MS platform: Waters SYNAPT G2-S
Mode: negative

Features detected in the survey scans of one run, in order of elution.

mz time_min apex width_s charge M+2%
730.799 9.86 3.2e2 53 - -
280.825 9.86 3.2e2 20 - -
272.879 9.86 3.0e2 56 - -
160.934 9.86 3.0e2 41 - -
622.832 9.86 2.9e2 71 - -
195.051 9.86 2.8e2 89 - -
772.692 9.86 2.7e2 35 - -
292.983 9.86 2.5e2 40 - -
804.711 9.86 2.3e2 33 - -
238.833 9.94 1.5e3 63 - -
458.859 9.94 7.0e2 48 - -
478.837 9.94 6.8e2 48 - -
290.854 9.94 6.5e2 72 - -
442.884 9.94 5.9e2 48 - -
348.878 9.94 5.1e2 107 - -
264.853 9.94 4.8e2 69 - -
766.749 9.94 4.1e2 61 - -
662.726 9.94 3.9e2 56 - -
322.792 9.94 3.8e2 25 - -
442.799 9.94 3.7e2 68 - -
376.897 9.94 3.4e2 88 - -
484.782 9.94 3.2e2 45 - -
300.806 9.94 3.1e2 33 - -
746.686 9.94 2.7e2 69 - -
343.866 9.94 2.4e2 36 - -
642.740 9.94 2.2e2 36 - -
225.952 9.94 2.1e2 48 - -
820.690 9.94 1.7e2 40 - -
668.757 9.94 1.5e2 40 - -
484.856 10.00 1.2e3 44 - -
306.818 10.00 9.7e2 63 - -
416.868 10.00 8.3e2 45 - -
432.186 10.00 5.5e2 43 - -
594.828 10.00 4.2e2 81 - -
730.706 10.00 3.7e2 41 - -
134.061 10.00 3.4e2 128 - -
528.839 10.00 2.8e2 56 - -
172.957 10.00 2.0e2 76 - -
808.655 10.00 2.0e2 33 - -
254.899 10.00 2.0e2 28 - -
732.706 10.00 1.8e2 40 - -
758.715 10.00 1.8e2 45 - -
678.693 10.00 1.8e2 16 - -
184.862 10.00 1.4e2 48 - -
358.839 10.06 8.3e2 68 - -
426.824 10.06 7.3e2 84 - -
494.810 10.06 6.4e2 73 - -
630.782 10.06 5.6e2 81 - -
433.181 10.06 4.6e2 68 - -
374.805 10.06 4.0e2 60 - -
594.739 10.06 3.9e2 45 - -
176.894 10.06 3.5e2 88 - -
198.863 10.06 3.4e2 71 - -
834.729 10.06 3.3e2 25 - -
736.727 10.06 3.3e2 28 - -
275.882 10.06 3.1e2 79 - -
507.100 10.06 2.7e2 33 - -
848.700 10.06 2.0e2 28 - -
172.939 10.06 1.6e2 35 - -
236.958 10.14 2.9e2 44 - -
223.838 10.14 2.8e2 73 - -
390.778 10.14 2.7e2 56 - -
135.892 10.14 2.2e2 40 - -
183.011 10.20 7.0e2 45 - -
543.148 10.20 2.1e2 64 - -
179.054 10.20 1.8e2 28 - -
381.167 10.27 6.5e2 20 - -
201.857 10.27 5.3e2 73 - -
280.894 10.27 5.2e2 107 - -
312.831 10.27 4.6e2 64 - -
578.764 10.27 4.5e2 76 - -
374.811 10.27 3.9e2 48 - -
626.772 10.27 3.5e2 60 - -
656.869 10.27 3.3e2 144 - -
207.896 10.27 2.1e2 45 - -
341.199 10.33 4.4e2 48 - -
308.912 10.33 4.3e2 52 - -
636.789 10.33 3.7e2 36 - -
470.889 10.33 2.0e2 51 - -
307.190 10.41 1.5e3 44 1 -
101.933 10.41 9.8e2 87 - -
730.714 10.41 3.8e2 36 - -
714.736 10.41 3.7e2 53 - -
142.927 10.41 3.5e2 92 - -
612.801 10.41 3.1e2 48 - -
239.065 10.41 2.7e2 79 - -
554.844 10.41 2.6e2 81 - -
402.900 10.41 2.4e2 56 - -
202.858 10.41 2.3e2 52 - -
521.900 10.41 1.7e2 25 - -
408.184 10.41 1.6e2 48 - -
740.827 10.47 5.0e2 117 - -
322.790 10.47 2.9e2 41 - -
138.910 10.47 2.3e2 48 - -
748.769 10.47 2.0e2 48 - -
712.722 10.47 1.6e2 68 - -
360.966 10.47 1.5e2 52 - -
841.673 10.47 1.4e2 36 - -
805.726 10.47 1.3e2 40 - -
212.909 10.53 6.9e2 81 - -
355.158 10.53 4.4e2 52 - -
220.953 10.53 3.7e2 51 - -
510.781 10.53 3.6e2 48 - -
401.903 10.53 3.0e2 28 - -
280.906 10.53 3.0e2 31 - -
185.005 10.53 2.6e2 36 - -
766.760 10.53 2.5e2 51 - -
830.707 10.53 2.1e2 31 - -
104.953 10.60 5.1e2 48 - -
392.871 10.60 3.7e2 52 - -
238.812 10.60 3.5e2 31 - -
846.692 10.60 3.4e2 93 - -
754.710 10.60 1.9e2 40 - -
432.839 10.66 5.5e2 69 - -
474.831 10.66 4.0e2 33 - -
141.923 10.66 3.9e2 161 - -
328.804 10.66 3.1e2 56 - -
333.129 10.74 8.6e2 28 - -
596.825 10.74 2.6e2 136 - -
408.847 10.74 2.0e2 36 - -
758.795 10.74 1.7e2 87 - -
207.897 10.74 1.6e2 20 - -
121.029 10.80 3.5e2 56 - -
233.152 10.80 2.2e2 56 - -
149.993 10.80 1.5e2 28 - -
816.753 10.88 2.6e2 84 - -
386.932 10.88 1.2e2 52 - -
246.036 10.93 4.1e2 81 - -
474.835 10.93 3.2e2 40 - -
560.787 10.93 2.2e2 23 - -
553.848 10.93 1.9e2 41 - -
642.741 10.93 1.8e2 36 - -
806.696 10.93 1.6e2 23 - -
390.875 10.99 4.5e2 61 - -
365.134 10.99 3.6e2 36 - -
782.723 10.99 2.3e2 79 - -
334.915 11.07 3.2e2 33 - -
294.178 11.07 2.4e2 76 - -
668.738 11.07 1.9e2 36 - -
236.960 11.07 1.8e2 24 - -
401.905 11.13 2.9e2 72 - -
778.723 11.13 2.9e2 44 - -
299.145 11.13 2.9e2 49 - -
453.917 11.13 2.7e2 33 - -
225.954 11.13 2.0e2 48 - -
830.651 11.13 1.7e2 61 - -
806.715 11.21 2.1e2 64 - -
738.735 11.21 1.7e2 56 - -
128.928 11.26 5.6e2 168 - -
470.884 11.26 4.2e2 16 - -
154.946 11.26 3.9e2 97 - -
710.732 11.26 3.1e2 84 - -
728.701 11.26 2.0e2 92 - -
444.884 11.26 2.0e2 52 - -
518.810 11.26 1.7e2 41 - -
841.770 11.34 2.3e2 48 - -
350.885 11.34 2.0e2 61 - -
146.937 11.34 1.9e2 56 - -
569.820 11.34 1.7e2 48 - -
333.932 11.34 1.6e2 28 - -
836.659 11.34 1.3e2 28 - -
342.863 11.40 2.4e2 33 - -
798.783 11.40 2.0e2 79 - -
114.990 11.40 1.6e2 44 - -
822.744 11.40 1.6e2 51 - -
824.781 11.46 6.9e2 67 - -
584.786 11.46 4.4e2 140 - -
516.808 11.46 3.0e2 36 - -
621.839 11.46 2.1e2 43 - -
838.707 11.46 2.1e2 49 - -
187.020 11.46 1.2e2 39 - -
746.772 11.54 3.8e2 64 - -
846.697 11.54 3.7e2 41 - -
142.927 11.59 3.3e2 31 - -
364.856 11.59 3.3e2 36 - -
764.737 11.59 2.6e2 44 - -
510.785 11.59 2.3e2 48 - -
794.692 11.59 2.1e2 31 - -
225.951 11.59 1.8e2 28 - -
848.702 11.67 2.9e2 48 - -
544.814 11.67 2.7e2 72 - -
644.744 11.67 2.4e2 51 - -
516.803 11.73 4.2e2 92 - -
179.054 11.73 2.8e2 28 - -
518.807 11.73 2.6e2 71 - -
196.024 11.73 2.4e2 33 - -
311.196 11.73 2.0e2 84 - -
586.787 11.73 1.7e2 23 - -
238.811 11.73 1.2e2 28 - -
712.734 11.81 3.5e2 44 - -
213.036 11.81 2.6e2 120 - -
485.864 11.81 2.6e2 52 - -
185.005 11.81 2.0e2 100 - -
326.181 11.81 2.0e2 31 - -
263.956 11.81 1.7e2 15 - -
265.948 11.86 3.1e2 59 - -
197.960 11.86 2.1e2 36 - -
532.784 11.86 1.6e2 36 - -
211.999 11.86 1.3e2 39 - -
239.064 11.92 2.7e2 48 - -
